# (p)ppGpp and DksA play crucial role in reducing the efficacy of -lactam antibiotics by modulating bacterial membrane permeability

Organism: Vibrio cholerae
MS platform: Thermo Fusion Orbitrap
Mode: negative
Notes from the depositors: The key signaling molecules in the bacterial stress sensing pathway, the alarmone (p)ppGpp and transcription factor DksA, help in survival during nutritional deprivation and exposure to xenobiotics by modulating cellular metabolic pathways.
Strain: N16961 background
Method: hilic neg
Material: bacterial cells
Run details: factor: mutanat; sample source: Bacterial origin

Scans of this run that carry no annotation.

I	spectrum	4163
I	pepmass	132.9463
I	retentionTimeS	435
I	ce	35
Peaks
75.4444/100
57.7517/98
71.0283/95
59.7588/84
75.8258/83
96.2719/82
50.7134/81
80.5064/77

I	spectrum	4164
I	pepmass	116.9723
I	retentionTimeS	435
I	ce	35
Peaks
59.0135/100
73.0289/10
92.3540/7
76.4873/7
78.4744/7
52.3522/6
109.3465/6
56.4717/6
94.1357/6
63.2385/6
66.6668/6
59.8490/6

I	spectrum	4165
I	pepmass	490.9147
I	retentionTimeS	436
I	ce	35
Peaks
181.0349/100
285.3179/97
293.7126/96
82.9431/92
95.9476/85
466.0159/84
240.9306/79

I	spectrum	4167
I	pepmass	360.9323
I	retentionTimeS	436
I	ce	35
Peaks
141.0164/100
59.0135/86
99.0059/8

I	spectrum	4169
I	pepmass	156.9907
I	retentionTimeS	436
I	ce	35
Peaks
59.0135/100

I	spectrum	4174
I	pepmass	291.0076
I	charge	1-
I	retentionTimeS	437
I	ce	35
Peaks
59.0135/100
127.0008/74
141.0165/35

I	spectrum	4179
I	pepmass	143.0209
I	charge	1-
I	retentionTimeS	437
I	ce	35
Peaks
59.0135/100
61.0177/33
60.0168/18
99.0060/6
60.9928/3

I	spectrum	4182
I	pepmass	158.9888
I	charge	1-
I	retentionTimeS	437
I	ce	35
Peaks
59.0135/100
62.3317/4
88.3049/3
132.7593/3
62.9317/3
83.8302/3
95.4113/3
112.7968/3

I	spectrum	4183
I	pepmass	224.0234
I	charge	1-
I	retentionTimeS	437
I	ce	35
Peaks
59.0135/100
60.0168/34
142.0198/12
141.0164/11

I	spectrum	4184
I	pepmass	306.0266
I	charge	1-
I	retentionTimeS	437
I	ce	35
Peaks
59.0135/100
141.0164/48
142.0197/27
60.0168/21

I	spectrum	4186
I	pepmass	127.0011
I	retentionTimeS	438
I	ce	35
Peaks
59.0135/100

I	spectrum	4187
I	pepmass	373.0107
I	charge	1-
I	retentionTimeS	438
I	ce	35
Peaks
127.0008/100
141.0164/76
59.0135/67
209.0039/5

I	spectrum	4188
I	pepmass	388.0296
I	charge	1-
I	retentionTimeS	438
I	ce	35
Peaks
141.0165/100
59.0135/71
142.0198/33
60.0168/10
223.0197/3

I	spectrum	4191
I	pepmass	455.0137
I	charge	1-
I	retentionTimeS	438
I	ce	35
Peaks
141.0164/100
127.0008/97
59.0135/46
209.0039/12
223.0195/8
291.0070/6

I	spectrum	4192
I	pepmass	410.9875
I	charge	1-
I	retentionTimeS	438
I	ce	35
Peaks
246.9807/100
141.0164/63
59.0135/41
328.9835/15
164.9777/5

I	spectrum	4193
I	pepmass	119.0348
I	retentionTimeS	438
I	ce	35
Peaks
59.0135/100

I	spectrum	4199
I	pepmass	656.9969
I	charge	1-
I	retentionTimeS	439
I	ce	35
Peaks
246.9808/100
328.9837/70
141.0164/53
410.9867/53
59.0135/19
352.9449/6
270.9420/5
434.9481/4

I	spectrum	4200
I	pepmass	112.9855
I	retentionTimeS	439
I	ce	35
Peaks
88.5712/100
61.8898/94
52.3679/94
74.3037/91

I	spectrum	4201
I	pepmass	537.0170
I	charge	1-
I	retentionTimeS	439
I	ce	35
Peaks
141.0164/100
127.0008/77
59.0135/29
291.0069/22
209.0038/15
223.0195/13
305.0224/10

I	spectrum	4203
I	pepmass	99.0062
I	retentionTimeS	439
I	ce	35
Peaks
59.0135/100

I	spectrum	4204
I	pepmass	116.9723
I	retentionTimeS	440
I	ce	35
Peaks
59.0135/100
73.0289/9
87.5496/6
85.4194/5
57.5873/5
110.4796/5
69.1251/5
87.4766/5

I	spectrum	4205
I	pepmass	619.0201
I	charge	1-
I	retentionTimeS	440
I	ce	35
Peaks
141.0164/100
127.0008/61
59.0135/26
291.0070/24
305.0226/17
223.0195/13
209.0040/11
373.0100/9
387.0255/4

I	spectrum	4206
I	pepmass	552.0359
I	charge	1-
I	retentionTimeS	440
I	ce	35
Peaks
141.0164/100
59.0135/28
142.0197/22
223.0195/14
305.0226/11
246.9807/11
306.0260/8
328.9836/7
224.0229/5

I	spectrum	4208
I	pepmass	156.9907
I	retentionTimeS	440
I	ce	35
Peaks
59.0135/100

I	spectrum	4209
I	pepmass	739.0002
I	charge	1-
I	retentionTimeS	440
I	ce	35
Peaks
246.9807/100
328.9837/73
410.9866/71
141.0164/45
59.0135/15
492.9898/12
352.9450/4
434.9479/4
270.9420/3

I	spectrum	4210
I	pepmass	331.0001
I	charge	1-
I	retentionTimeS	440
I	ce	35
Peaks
127.0008/100
59.0135/67
141.0165/56
99.0057/5
84.9901/4

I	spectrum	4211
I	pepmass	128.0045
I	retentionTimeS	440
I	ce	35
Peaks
59.0135/100
60.0168/17

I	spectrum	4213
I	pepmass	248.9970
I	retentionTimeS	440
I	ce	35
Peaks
59.0135/100
127.0008/55
141.0164/15
99.0058/5
84.9902/4
166.9831/4

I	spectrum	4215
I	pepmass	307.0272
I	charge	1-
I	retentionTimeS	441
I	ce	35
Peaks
59.0135/100
141.0164/47
143.0206/23
61.0177/20
142.0198/11
60.0168/11
127.0010/4

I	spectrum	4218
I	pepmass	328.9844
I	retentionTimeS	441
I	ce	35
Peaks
59.0135/100
141.0164/75
246.9808/40
164.9776/4
182.9883/4

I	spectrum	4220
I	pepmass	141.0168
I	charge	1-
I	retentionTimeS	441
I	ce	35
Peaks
59.0135/100

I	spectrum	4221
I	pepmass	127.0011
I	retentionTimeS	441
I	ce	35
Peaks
59.0135/100

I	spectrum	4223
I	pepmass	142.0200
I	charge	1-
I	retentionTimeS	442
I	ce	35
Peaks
59.0135/100
60.0168/20

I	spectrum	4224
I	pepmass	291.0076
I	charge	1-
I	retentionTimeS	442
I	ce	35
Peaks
59.0135/100
127.0008/77
141.0165/37

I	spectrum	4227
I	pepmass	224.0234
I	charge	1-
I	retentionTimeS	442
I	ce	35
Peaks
59.0135/100
60.0168/34
142.0198/12
141.0165/11

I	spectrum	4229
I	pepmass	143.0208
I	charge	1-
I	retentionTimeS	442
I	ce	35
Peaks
59.0135/100
61.0177/40
60.0168/22
99.0060/6

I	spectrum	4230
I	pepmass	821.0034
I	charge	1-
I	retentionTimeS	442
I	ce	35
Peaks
246.9808/100
328.9837/71
410.9867/67
141.0164/40
492.9896/21
59.0135/11
574.9924/11
352.9450/4
434.9485/3

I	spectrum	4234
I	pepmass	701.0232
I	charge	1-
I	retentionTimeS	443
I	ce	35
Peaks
141.0164/100
127.0008/50
291.0069/27
305.0225/25
59.0135/20
223.0195/18
373.0099/15
209.0039/11
387.0255/10

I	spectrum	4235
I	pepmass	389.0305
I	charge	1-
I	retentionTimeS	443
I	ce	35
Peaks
141.0165/100
59.0135/78
143.0206/28
142.0198/18
61.0178/10
60.0168/7
127.0009/5
223.0195/3

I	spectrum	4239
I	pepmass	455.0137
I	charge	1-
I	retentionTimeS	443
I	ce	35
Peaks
127.0008/100
141.0164/98
59.0135/49
209.0039/13
223.0196/8
291.0070/7
